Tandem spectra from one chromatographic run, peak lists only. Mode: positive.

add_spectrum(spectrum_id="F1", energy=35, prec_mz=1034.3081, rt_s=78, mz_array=[1034.305, 1029.831, 1014.994, 803.435, 787.500, 712.969, 221.138, 214.422, 199.126, 187.466, 177.418, 177.112, 173.463, 170.237], intensity_array=[4548, 1384, 942, 1857, 887, 986, 959, 781, 752, 746, 811, 2896, 10000, 826])

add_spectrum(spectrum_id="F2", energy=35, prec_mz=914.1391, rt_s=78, mz_array=[914.134, 911.848, 908.206, 861.349, 838.683, 485.979, 482.332, 424.705, 290.487, 288.146, 239.123, 177.112, 173.460, 170.167, 168.962], intensity_array=[1887, 1085, 671, 695, 679, 709, 656, 901, 698, 646, 697, 1683, 10000, 573, 551])

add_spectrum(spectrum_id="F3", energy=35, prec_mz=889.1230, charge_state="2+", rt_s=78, mz_array=[1045.418, 979.944, 825.132, 558.265, 521.360, 480.563, 353.323, 331.855, 238.164, 221.139, 191.408, 191.063, 180.674, 177.112, 173.468, 173.459, 153.194, 152.474], intensity_array=[995, 1006, 932, 993, 1040, 945, 1100, 939, 943, 2065, 726, 793, 796, 3108, 1558, 10000, 725, 795])

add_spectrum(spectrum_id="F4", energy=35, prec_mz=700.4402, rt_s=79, mz_array=[698.880, 698.429, 698.326, 697.729, 683.527, 590.372, 559.975, 482.713, 459.282, 456.416, 452.782, 394.421, 353.218, 330.433, 291.162, 260.660, 221.640, 221.138, 199.125, 177.112, 173.460, 168.107], intensity_array=[686, 716, 1161, 628, 1816, 764, 697, 634, 1161, 696, 698, 777, 740, 682, 654, 661, 668, 2883, 1309, 4734, 10000, 699])

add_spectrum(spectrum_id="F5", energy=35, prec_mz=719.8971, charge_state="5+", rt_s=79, mz_array=[1323.049, 1292.869, 1073.987, 913.560, 893.345, 880.263, 776.594, 716.124, 679.427, 557.745, 503.306, 413.195, 384.233, 312.805, 300.524, 265.166, 243.151, 221.139, 199.125, 177.112, 173.463, 173.454], intensity_array=[1028, 1034, 1006, 1115, 933, 1112, 966, 926, 1113, 1003, 939, 1183, 956, 1028, 1246, 1317, 1256, 3623, 2140, 8389, 10000, 1667])

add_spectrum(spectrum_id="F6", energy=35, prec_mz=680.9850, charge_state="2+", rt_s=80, mz_array=[664.457, 663.453, 608.394, 607.390, 552.330, 551.329, 496.270, 495.266, 439.204, 309.190, 265.164, 229.651, 221.138, 199.124, 177.112, 173.465, 173.456, 168.107, 155.099, 133.086, 131.070, 124.080], intensity_array=[1119, 3103, 745, 2583, 771, 3328, 938, 5649, 1810, 704, 724, 999, 3625, 974, 5317, 2942, 2336, 1055, 922, 10000, 732, 997])

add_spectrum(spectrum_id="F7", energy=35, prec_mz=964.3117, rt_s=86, mz_array=[773.941, 757.729, 615.473, 504.495, 438.426, 224.959, 166.186, 146.994, 133.086, 123.012, 117.972], intensity_array=[3867, 3738, 3706, 3711, 3857, 3958, 3372, 3047, 10000, 2379, 1893])

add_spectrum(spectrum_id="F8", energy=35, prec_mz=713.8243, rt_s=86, mz_array=[615.040, 594.585, 537.303, 373.869, 342.822, 197.200, 177.113, 133.087, 100.974, 89.060, 87.044], intensity_array=[3079, 3152, 3218, 2998, 3406, 3281, 3313, 5386, 3291, 10000, 5962])

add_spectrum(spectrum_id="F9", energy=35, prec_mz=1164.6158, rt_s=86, mz_array=[1070.580, 949.279, 876.215, 782.060, 774.818, 766.117, 765.834, 765.755, 506.345, 446.807, 291.947, 284.904, 271.281, 127.086, 110.998], intensity_array=[7603, 8013, 8340, 6997, 10000, 6265, 7852, 8467, 6528, 6094, 7065, 6108, 5737, 6509, 5215])

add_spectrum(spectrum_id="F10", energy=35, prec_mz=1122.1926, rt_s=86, mz_array=[1001.324, 853.821, 757.455, 723.767, 641.883, 571.620, 479.204, 421.371, 393.413, 380.894, 197.085, 146.008], intensity_array=[10000, 8765, 8737, 8493, 8078, 7313, 7717, 8587, 8055, 7058, 6488, 7640])

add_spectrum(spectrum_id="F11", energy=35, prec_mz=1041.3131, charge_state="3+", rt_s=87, mz_array=[1923.291, 1371.159, 1063.093, 631.014, 440.947, 276.535, 240.682, 226.377, 188.896, 183.300, 173.463, 171.076, 168.479], intensity_array=[662, 625, 539, 491, 589, 493, 502, 481, 426, 468, 10000, 464, 426])

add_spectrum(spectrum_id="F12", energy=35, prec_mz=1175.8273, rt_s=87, mz_array=[855.952, 842.855, 586.549, 562.272, 517.508, 171.076, 154.852], intensity_array=[9381, 9247, 10000, 8282, 9288, 9190, 6563])

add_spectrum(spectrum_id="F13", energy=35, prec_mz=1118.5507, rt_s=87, mz_array=[1096.683, 1094.267, 756.824, 612.514, 594.282, 507.336, 465.250, 297.277, 177.203, 155.081, 147.086, 145.064, 108.916], intensity_array=[9751, 9150, 8936, 10000, 8208, 8540, 8979, 8364, 7520, 6328, 6519, 6025, 5757])

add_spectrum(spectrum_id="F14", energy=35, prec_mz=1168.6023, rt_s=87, mz_array=[720.336, 553.206, 437.947, 364.204, 204.178, 171.987, 171.076, 143.082, 133.086], intensity_array=[6122, 7169, 5258, 5667, 5653, 5502, 10000, 7798, 9300])

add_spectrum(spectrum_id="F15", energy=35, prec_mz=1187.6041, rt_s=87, mz_array=[1140.256, 1037.949, 967.080, 944.520, 596.981, 549.462, 339.016, 306.073, 276.050, 236.992, 208.955, 171.113, 171.076, 135.144, 132.166, 129.102, 127.086], intensity_array=[9029, 9182, 7972, 10000, 7473, 8657, 8158, 7274, 7473, 8451, 6606, 7680, 7154, 5376, 5851, 5469, 7420])

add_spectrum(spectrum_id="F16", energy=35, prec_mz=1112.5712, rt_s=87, mz_array=[736.347, 732.182, 412.101, 294.127, 289.205, 255.089, 202.860, 168.012, 157.800, 154.018, 132.016, 116.046, 112.915, 110.045, 105.849], intensity_array=[9532, 10000, 9645, 9065, 9675, 8808, 8011, 8277, 6622, 6967, 7942, 6657, 5308, 6051, 6096])

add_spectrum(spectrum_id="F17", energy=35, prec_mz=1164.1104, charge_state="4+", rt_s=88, mz_array=[1677.351, 1458.570, 1351.698, 1206.577, 739.353, 470.379, 245.251, 241.990, 226.354, 217.464, 208.186, 202.018, 186.658, 173.464, 173.455, 171.077, 168.027, 163.492, 160.102], intensity_array=[2399, 2086, 1973, 1841, 1832, 1575, 1443, 1570, 1434, 1566, 1373, 1313, 1461, 10000, 3303, 1500, 1165, 1241, 1194])

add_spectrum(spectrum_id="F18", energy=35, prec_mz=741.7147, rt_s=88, mz_array=[684.683, 573.391, 416.380, 373.684, 233.018, 226.077, 215.816, 133.086, 98.867, 95.102, 89.059, 87.044], intensity_array=[10000, 8071, 7642, 7725, 7490, 6865, 6392, 6177, 4624, 3381, 9121, 6982])

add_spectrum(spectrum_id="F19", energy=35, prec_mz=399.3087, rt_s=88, mz_array=[399.309, 330.063, 257.740, 129.054, 112.887, 104.048, 96.941, 71.950, 66.092], intensity_array=[10000, 369, 355, 613, 346, 388, 376, 332, 318])

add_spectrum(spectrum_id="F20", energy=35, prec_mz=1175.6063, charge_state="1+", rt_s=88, mz_array=[1044.503, 830.427, 628.858, 614.752, 607.147, 449.174, 283.827, 230.084, 205.846, 167.962, 141.963, 133.978, 114.082], intensity_array=[10000, 8602, 6911, 7815, 7622, 6873, 6923, 6988, 6749, 6363, 6093, 5336, 4560])

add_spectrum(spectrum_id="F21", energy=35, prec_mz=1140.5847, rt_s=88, mz_array=[1140.576, 811.678, 462.175, 392.814, 200.064, 171.076, 170.046, 133.086, 127.086, 110.071, 110.039], intensity_array=[10000, 5370, 3823, 4205, 3384, 8777, 3462, 4782, 4211, 2325, 2748])

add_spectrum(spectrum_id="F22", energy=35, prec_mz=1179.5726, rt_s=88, mz_array=[1179.584, 729.200, 525.733, 456.301, 399.860, 311.684, 226.120, 183.149, 171.076, 143.081, 128.071, 127.066, 115.086], intensity_array=[9151, 5955, 6691, 5099, 5565, 5368, 5394, 5262, 10000, 5152, 3999, 3397, 5641])

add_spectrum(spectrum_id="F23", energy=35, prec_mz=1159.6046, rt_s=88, mz_array=[1159.600, 1155.586, 1041.722, 785.038, 669.807, 543.608, 504.019, 370.452, 337.162, 200.917, 199.881, 172.082, 171.113, 171.076, 155.081, 154.000, 143.081, 127.086], intensity_array=[10000, 2576, 2390, 2390, 2279, 2776, 2690, 2183, 2278, 2308, 2283, 2206, 2072, 4602, 2325, 1765, 1641, 1838])

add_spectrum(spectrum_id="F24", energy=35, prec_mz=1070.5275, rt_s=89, mz_array=[1004.443, 357.945, 226.119, 171.077, 155.081, 127.086], intensity_array=[8148, 8525, 9366, 7509, 10000, 6110])

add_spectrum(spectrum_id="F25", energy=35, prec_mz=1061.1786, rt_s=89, mz_array=[1049.188, 995.002, 830.501, 711.353, 577.177, 549.548, 527.649, 451.229, 449.872, 246.030, 226.119, 184.792, 171.076, 155.082, 129.102, 126.861, 126.138, 109.146], intensity_array=[8493, 10000, 9148, 7538, 7312, 9079, 7661, 9547, 7651, 6903, 8986, 6056, 8690, 9345, 9714, 4786, 5687, 3986])

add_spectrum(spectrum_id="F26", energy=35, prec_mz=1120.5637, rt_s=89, mz_array=[1120.557, 1082.539, 1066.097, 667.775, 665.448, 554.586, 472.372, 470.417, 340.044, 271.848, 175.979, 171.076, 154.013, 141.903, 127.086, 111.127], intensity_array=[10000, 7674, 5622, 5481, 5648, 6262, 5189, 5206, 6026, 6009, 5142, 9948, 4039, 4352, 4888, 4554])

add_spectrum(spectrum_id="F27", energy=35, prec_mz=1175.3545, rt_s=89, mz_array=[1175.351, 969.181, 958.612, 918.509, 782.162, 782.078, 228.134, 208.973, 178.074, 171.077, 145.866, 129.102, 115.086], intensity_array=[7567, 6155, 6115, 6188, 6749, 7451, 7339, 5239, 4598, 10000, 4547, 5789, 4428])

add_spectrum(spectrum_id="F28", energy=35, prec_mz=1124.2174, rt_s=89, mz_array=[1074.939, 941.291, 728.502, 664.555, 588.412, 484.210, 481.860, 447.487, 413.985, 398.136, 337.663, 232.801, 199.113, 178.146, 173.127, 171.076, 143.081, 127.086], intensity_array=[9944, 9631, 9150, 9275, 9895, 9296, 9226, 8460, 9463, 7916, 9408, 8690, 7854, 8091, 7666, 10000, 8132, 6704])

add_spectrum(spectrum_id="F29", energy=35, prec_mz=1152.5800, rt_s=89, mz_array=[1152.577, 1029.893, 641.100, 396.185, 287.116, 279.130, 181.060, 171.076, 167.081, 157.003, 155.081, 140.083, 127.086, 126.985, 124.965, 122.928, 120.018], intensity_array=[10000, 4080, 3433, 3113, 3149, 2874, 3035, 4141, 3274, 3069, 3091, 2460, 3547, 2279, 2588, 2467, 2098])

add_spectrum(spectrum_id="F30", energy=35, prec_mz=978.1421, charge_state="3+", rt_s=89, mz_array=[1882.537, 1880.848, 1315.177, 1106.566, 1102.315, 978.135, 668.303, 546.609, 375.853, 339.167, 322.031, 301.806, 242.364, 230.618, 225.647, 204.966, 173.468, 173.459, 171.076, 169.097, 156.525], intensity_array=[881, 680, 696, 687, 642, 1412, 685, 618, 577, 659, 569, 623, 634, 613, 558, 597, 1251, 10000, 514, 527, 546])

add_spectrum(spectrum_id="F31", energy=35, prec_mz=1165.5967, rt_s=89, mz_array=[1165.584, 1125.273, 802.513, 693.850, 593.286, 499.776, 445.253, 372.203, 213.209, 180.805, 171.076, 156.869, 155.082, 150.838, 129.102, 127.086, 123.930, 119.871], intensity_array=[10000, 3135, 3726, 3958, 3337, 3250, 3203, 2773, 2632, 2542, 7319, 2859, 3071, 2527, 2573, 3789, 2150, 1945])

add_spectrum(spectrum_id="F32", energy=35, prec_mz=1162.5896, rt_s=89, mz_array=[1162.591, 839.727, 638.732, 608.370, 559.354, 306.367, 256.241, 242.114, 197.151, 171.077, 163.169, 128.002], intensity_array=[10000, 2294, 2490, 2048, 2063, 1809, 1970, 2366, 1842, 3987, 1583, 1599])

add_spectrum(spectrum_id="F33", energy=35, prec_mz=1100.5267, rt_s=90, mz_array=[1100.532, 1000.518, 870.510, 814.164, 770.921, 275.916, 262.889, 200.242, 171.076, 155.082, 143.081, 127.087], intensity_array=[10000, 3945, 4429, 3802, 3961, 3315, 3162, 2906, 5920, 4408, 3789, 2796])

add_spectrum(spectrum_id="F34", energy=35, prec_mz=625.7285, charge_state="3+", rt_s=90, mz_array=[1473.308, 1113.608, 1013.939, 736.593, 522.322, 458.710, 439.264, 353.217, 327.201, 316.406, 309.193, 303.330, 292.799, 221.640, 221.138, 199.627, 199.125, 191.217, 177.112, 173.464, 173.455, 166.876], intensity_array=[1322, 1495, 1288, 1381, 1291, 1203, 1186, 1700, 1320, 1384, 1278, 1322, 1152, 1163, 3026, 1025, 2267, 989, 7467, 10000, 3753, 980])

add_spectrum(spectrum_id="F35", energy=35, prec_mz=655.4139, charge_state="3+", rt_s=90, mz_array=[1920.126, 1319.547, 1132.693, 1089.649, 826.292, 767.092, 634.568, 265.165, 221.138, 220.268, 212.142, 208.901, 199.124, 196.594, 194.590, 177.112, 173.462, 154.382], intensity_array=[944, 836, 1020, 701, 836, 921, 799, 880, 2281, 767, 617, 714, 836, 722, 529, 3799, 10000, 667])

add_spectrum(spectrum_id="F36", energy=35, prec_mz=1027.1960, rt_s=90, mz_array=[1027.195, 502.124, 465.289, 299.155, 189.092, 172.897, 171.077, 160.129, 157.896, 119.875], intensity_array=[10000, 5699, 5442, 6113, 4972, 4544, 7745, 3810, 4443, 3838])

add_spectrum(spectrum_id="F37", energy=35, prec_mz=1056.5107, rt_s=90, mz_array=[881.253, 815.922, 480.277, 413.962, 375.208, 226.119, 171.076, 155.081, 143.082, 135.854, 127.086, 127.064, 124.099, 115.087], intensity_array=[4061, 3436, 3974, 3667, 3744, 5048, 10000, 3638, 3625, 2716, 6234, 2559, 2901, 4087])

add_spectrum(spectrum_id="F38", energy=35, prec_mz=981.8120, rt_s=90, mz_array=[981.801, 972.478, 930.976, 893.934, 708.256, 622.899, 465.564, 247.299, 180.130, 155.081, 142.946, 130.060, 129.102, 120.081, 115.086, 111.132, 103.015], intensity_array=[10000, 3433, 4463, 3481, 3728, 3398, 3303, 3381, 2651, 5527, 2341, 2688, 4478, 3357, 4668, 2212, 2186])

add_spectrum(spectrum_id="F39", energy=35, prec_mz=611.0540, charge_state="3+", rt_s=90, mz_array=[1535.485, 871.190, 797.998, 587.765, 514.943, 397.244, 353.218, 327.200, 283.175, 243.654, 243.151, 229.652, 221.640, 221.138, 216.833, 199.125, 177.614, 177.112, 175.097, 173.466, 173.457, 168.107], intensity_array=[1421, 1310, 1400, 1320, 1315, 1729, 2349, 1488, 1682, 1261, 2125, 2158, 2771, 8027, 1323, 4563, 1520, 10000, 1593, 5591, 8838, 1231])

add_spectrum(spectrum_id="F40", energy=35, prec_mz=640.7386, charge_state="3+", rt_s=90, mz_array=[704.771, 695.986, 623.510, 621.098, 420.035, 359.723, 344.408, 280.242, 251.665, 243.151, 221.640, 221.138, 205.087, 203.358, 199.125, 197.048, 195.732, 177.112, 175.096, 173.458], intensity_array=[1022, 1092, 2810, 1115, 1061, 994, 1108, 989, 1161, 1093, 1367, 2966, 942, 730, 2155, 975, 823, 4856, 981, 10000])

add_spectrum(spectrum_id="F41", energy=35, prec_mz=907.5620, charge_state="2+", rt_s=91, mz_array=[1524.634, 1491.623, 1463.146, 1135.559, 1117.599, 1079.530, 979.779, 907.555, 868.444, 821.407, 353.218, 292.202, 242.115, 226.118, 221.139, 218.045, 177.112, 173.467, 173.458, 158.078, 147.910], intensity_array=[810, 796, 831, 793, 871, 792, 786, 908, 914, 732, 880, 735, 640, 942, 1047, 683, 1854, 2371, 10000, 560, 565])

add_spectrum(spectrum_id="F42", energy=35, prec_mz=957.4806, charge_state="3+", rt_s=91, mz_array=[1920.352, 1919.998, 1502.979, 1263.583, 1090.252, 957.478, 874.804, 655.946, 561.971, 550.206, 471.309, 328.246, 313.150, 279.068, 222.795, 210.355, 185.971, 173.465, 173.456, 171.076, 169.133, 163.947], intensity_array=[1101, 1071, 1041, 1141, 993, 9136, 991, 990, 870, 965, 1140, 941, 996, 1042, 1109, 956, 782, 10000, 8457, 974, 941, 718])

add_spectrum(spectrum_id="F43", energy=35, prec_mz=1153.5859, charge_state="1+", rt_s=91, mz_array=[737.886, 725.184, 639.192, 580.263, 571.425, 382.247, 286.138, 255.096, 226.119, 211.109, 173.954, 171.077, 169.133, 155.081, 143.081, 127.087, 115.086], intensity_array=[5357, 6307, 5874, 6488, 5746, 4936, 6989, 5000, 4892, 5184, 4595, 10000, 5180, 8152, 5437, 4864, 3494])

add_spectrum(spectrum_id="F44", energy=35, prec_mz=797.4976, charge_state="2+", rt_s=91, mz_array=[1268.777, 1180.719, 1129.791, 1119.662, 1000.528, 943.562, 514.225, 353.217, 309.191, 265.164, 243.151, 242.114, 229.652, 221.138, 212.894, 203.999, 199.125, 177.112, 175.097, 173.467, 173.457, 133.086], intensity_array=[1044, 1505, 609, 679, 730, 764, 578, 563, 1007, 641, 922, 585, 992, 2441, 541, 632, 859, 4822, 840, 2240, 5649, 10000])

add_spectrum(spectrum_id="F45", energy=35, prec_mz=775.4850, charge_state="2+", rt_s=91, mz_array=[1268.771, 1224.760, 1136.693, 1004.612, 775.486, 766.968, 485.295, 474.678, 441.272, 353.216, 265.165, 243.150, 229.652, 221.138, 219.123, 199.125, 177.112, 175.096, 173.467, 173.457, 133.086, 131.070], intensity_array=[679, 742, 753, 578, 800, 1085, 545, 603, 535, 628, 975, 758, 1087, 2417, 809, 1447, 3931, 820, 1866, 4387, 10000, 735])

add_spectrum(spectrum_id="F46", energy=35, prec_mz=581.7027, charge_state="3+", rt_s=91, mz_array=[1024.033, 1020.772, 784.494, 767.461, 723.439, 598.976, 419.202, 309.192, 283.176, 265.164, 243.151, 229.652, 221.138, 218.283, 199.125, 177.112, 175.096, 173.711, 173.466, 173.457, 159.208, 155.100], intensity_array=[1572, 1674, 1248, 1654, 1727, 1208, 1164, 1447, 1750, 1674, 2681, 1622, 7729, 1212, 2734, 10000, 1213, 1159, 4380, 6255, 1132, 1221])

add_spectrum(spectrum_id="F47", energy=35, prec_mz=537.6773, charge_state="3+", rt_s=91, mz_array=[1607.442, 1048.653, 916.567, 828.504, 784.492, 740.462, 696.438, 679.414, 591.356, 397.243, 309.190, 283.175, 265.164, 251.665, 243.151, 221.138, 199.125, 177.112, 173.468, 173.458, 155.099, 146.094], intensity_array=[941, 1110, 1003, 1107, 957, 1066, 1250, 925, 1013, 1332, 2196, 1788, 1305, 937, 1924, 6714, 3491, 10000, 1847, 9810, 1056, 1125])

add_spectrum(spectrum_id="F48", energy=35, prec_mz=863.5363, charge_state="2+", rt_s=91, mz_array=[860.767, 842.071, 528.753, 397.215, 396.635, 395.770, 353.216, 339.204, 266.961, 221.139, 199.125, 177.112, 173.459, 171.076, 169.134, 165.120, 155.082, 147.384, 147.375, 147.363, 147.354, 147.334], intensity_array=[1703, 1560, 1938, 1703, 1664, 1592, 2617, 1863, 1732, 3936, 1914, 6958, 10000, 1764, 2067, 1799, 1869, 1633, 2085, 3286, 4304, 1919])

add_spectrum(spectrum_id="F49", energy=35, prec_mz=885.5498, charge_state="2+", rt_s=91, mz_array=[1551.475, 1475.544, 1220.050, 1024.017, 1010.880, 871.056, 453.811, 384.568, 353.219, 347.757, 294.674, 226.119, 221.138, 192.193, 189.381, 177.112, 173.459, 165.805, 163.767, 162.332, 155.081, 149.190], intensity_array=[572, 666, 660, 718, 552, 598, 606, 551, 703, 522, 528, 807, 728, 424, 461, 1929, 10000, 439, 508, 383, 852, 418])

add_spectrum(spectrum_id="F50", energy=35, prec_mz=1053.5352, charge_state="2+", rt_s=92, mz_array=[1577.770, 1053.534, 1047.209, 1044.510, 1027.476, 873.073, 718.745, 680.030, 408.290, 332.863, 325.152, 310.176, 284.161, 283.176, 283.140, 268.128, 262.133, 226.118, 212.140, 173.462, 171.076, 169.133], intensity_array=[813, 8955, 906, 555, 631, 537, 521, 559, 577, 626, 657, 515, 839, 569, 612, 562, 556, 1015, 668, 10000, 1611, 698])

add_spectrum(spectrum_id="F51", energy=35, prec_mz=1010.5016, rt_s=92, mz_array=[1010.508, 834.529, 410.841, 335.248, 328.185, 268.129, 226.119, 181.827, 174.059, 171.076, 155.081, 148.113, 143.081, 129.102, 127.086, 120.081, 115.086], intensity_array=[10000, 1208, 1191, 1047, 986, 2074, 2483, 924, 1097, 2759, 2559, 999, 2205, 1635, 2178, 1361, 1342])

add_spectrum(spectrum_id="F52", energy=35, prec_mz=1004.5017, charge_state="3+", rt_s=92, mz_array=[1421.672, 1224.320, 1177.592, 1004.504, 986.984, 972.741, 660.434, 553.040, 526.995, 385.214, 356.198, 345.018, 327.178, 306.059, 285.695, 270.146, 227.087, 226.118, 173.468, 173.458, 171.076, 169.133], intensity_array=[658, 645, 616, 10000, 685, 591, 542, 558, 629, 598, 566, 594, 565, 563, 515, 558, 556, 889, 1378, 7891, 1267, 617])

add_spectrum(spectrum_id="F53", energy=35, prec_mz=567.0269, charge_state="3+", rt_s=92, mz_array=[1585.445, 1434.575, 855.513, 811.493, 753.474, 487.689, 452.708, 353.218, 285.514, 283.175, 265.165, 251.664, 243.151, 239.149, 221.138, 199.125, 177.112, 175.097, 173.467, 173.457, 155.099, 146.094], intensity_array=[1047, 1025, 1060, 1345, 1013, 941, 942, 1390, 1053, 1558, 1559, 1459, 2186, 1322, 6226, 2893, 10000, 1244, 2147, 5972, 2126, 1064])

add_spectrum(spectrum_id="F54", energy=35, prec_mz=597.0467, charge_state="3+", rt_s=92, mz_array=[480.145, 411.355, 397.242, 344.267, 311.356, 309.191, 305.253, 283.176, 265.164, 243.151, 239.149, 236.550, 222.529, 221.138, 216.201, 199.125, 185.120, 177.112, 175.097, 173.466, 173.457, 155.601], intensity_array=[1417, 1505, 2151, 1738, 1476, 2681, 1312, 2345, 2017, 3267, 1622, 1484, 1376, 5767, 1483, 2966, 1284, 10000, 2031, 5874, 8843, 1404])

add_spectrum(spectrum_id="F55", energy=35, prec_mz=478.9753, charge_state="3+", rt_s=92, mz_array=[1370.356, 696.802, 653.095, 635.381, 591.358, 580.022, 397.243, 353.216, 309.190, 283.175, 270.867, 265.166, 243.151, 221.138, 199.125, 177.112, 173.464, 173.454, 146.094, 133.086, 131.070, 124.080], intensity_array=[836, 868, 978, 909, 916, 890, 900, 769, 773, 1925, 703, 942, 1416, 3831, 1881, 6069, 10000, 2477, 772, 9810, 942, 833])

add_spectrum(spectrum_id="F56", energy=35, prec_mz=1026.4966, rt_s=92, mz_array=[869.138, 488.204, 426.249, 242.114, 226.119, 188.170, 176.963, 171.076, 155.081, 155.067, 139.931, 129.102, 127.087, 120.081, 115.086], intensity_array=[5230, 5102, 6756, 5054, 6706, 3826, 3972, 10000, 6597, 3965, 3539, 6340, 9000, 4544, 4329])

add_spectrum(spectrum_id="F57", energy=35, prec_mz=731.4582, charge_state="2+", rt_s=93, mz_array=[1092.678, 1048.651, 1005.616, 1004.625, 723.446, 722.945, 547.334, 397.246, 353.217, 309.191, 283.176, 265.165, 221.640, 221.138, 199.125, 177.112, 175.096, 173.467, 173.457, 134.089, 133.086, 131.070], intensity_array=[843, 659, 695, 998, 1068, 881, 822, 745, 939, 1140, 1017, 710, 723, 3284, 1813, 4971, 960, 2991, 7051, 1099, 10000, 1028])

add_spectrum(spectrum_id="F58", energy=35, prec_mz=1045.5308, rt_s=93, mz_array=[1045.536, 1025.827, 1011.895, 638.420, 565.411, 555.245, 514.202, 282.753, 269.188, 242.113, 226.118, 200.256, 171.076, 169.133, 155.081, 143.081, 129.102, 127.086, 126.868, 120.081, 113.100, 110.111], intensity_array=[10000, 1615, 1658, 1542, 1416, 1462, 1783, 1469, 1562, 1403, 2896, 1415, 2710, 1866, 3169, 1842, 1201, 1665, 1017, 1096, 1047, 805])

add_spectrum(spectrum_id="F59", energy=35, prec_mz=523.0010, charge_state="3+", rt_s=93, mz_array=[952.711, 771.688, 679.411, 405.350, 278.990, 277.243, 265.164, 259.934, 243.150, 221.138, 219.124, 199.125, 177.112, 173.460, 155.099, 147.378, 147.370, 147.360, 147.350, 147.340, 133.086, 131.070], intensity_array=[831, 820, 780, 732, 679, 740, 978, 764, 1559, 3445, 815, 1810, 6079, 5234, 1043, 718, 1201, 2170, 853, 808, 10000, 932])

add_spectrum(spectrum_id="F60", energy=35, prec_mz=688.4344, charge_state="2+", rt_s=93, mz_array=[1343.330, 1065.877, 988.596, 784.164, 671.495, 634.389, 563.238, 503.307, 480.577, 440.216, 350.440, 265.164, 221.138, 186.223, 177.112, 173.461, 172.098, 170.600, 159.508, 155.081, 133.086, 127.086], intensity_array=[715, 773, 700, 657, 2076, 553, 659, 4141, 649, 643, 567, 815, 1373, 493, 2605, 10000, 473, 506, 506, 585, 6597, 751])

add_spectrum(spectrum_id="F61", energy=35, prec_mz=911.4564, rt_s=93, mz_array=[911.450, 492.124, 357.073, 339.236, 248.075, 175.106, 171.076, 155.081, 154.158, 138.818, 129.102, 127.087, 121.119, 119.934], intensity_array=[10000, 2751, 2578, 2739, 2479, 2333, 2781, 2825, 2563, 1985, 2715, 3650, 2264, 1921])

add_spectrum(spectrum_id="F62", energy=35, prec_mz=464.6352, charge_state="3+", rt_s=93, mz_array=[1312.903, 1248.218, 1210.474, 666.267, 652.413, 447.405, 373.858, 353.545, 343.679, 283.175, 265.164, 248.603, 239.478, 221.138, 199.125, 177.615, 177.112, 173.465, 173.455, 168.107, 133.086, 124.081], intensity_array=[1012, 955, 933, 840, 1027, 889, 779, 917, 801, 802, 964, 790, 787, 2034, 1990, 1049, 5688, 4810, 2329, 924, 10000, 839])

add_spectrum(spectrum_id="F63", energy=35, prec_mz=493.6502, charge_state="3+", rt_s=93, mz_array=[1407.720, 679.409, 674.873, 591.358, 361.961, 355.758, 305.185, 283.263, 283.175, 230.154, 221.138, 199.125, 187.355, 177.112, 173.460, 155.099, 154.771, 134.089, 133.983, 133.086, 130.944, 129.302], intensity_array=[777, 599, 571, 690, 505, 515, 489, 751, 1038, 557, 2910, 1078, 527, 5493, 10000, 731, 463, 549, 433, 8252, 428, 404])

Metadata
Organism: Homo sapiens
Acquired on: Obitrap ID-X Tribrid
Time: 834 days post-mortem
Method: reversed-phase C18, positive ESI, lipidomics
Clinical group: deceased body donor
Material: tibial bone
Decomposition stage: Skeletonised
Dataset: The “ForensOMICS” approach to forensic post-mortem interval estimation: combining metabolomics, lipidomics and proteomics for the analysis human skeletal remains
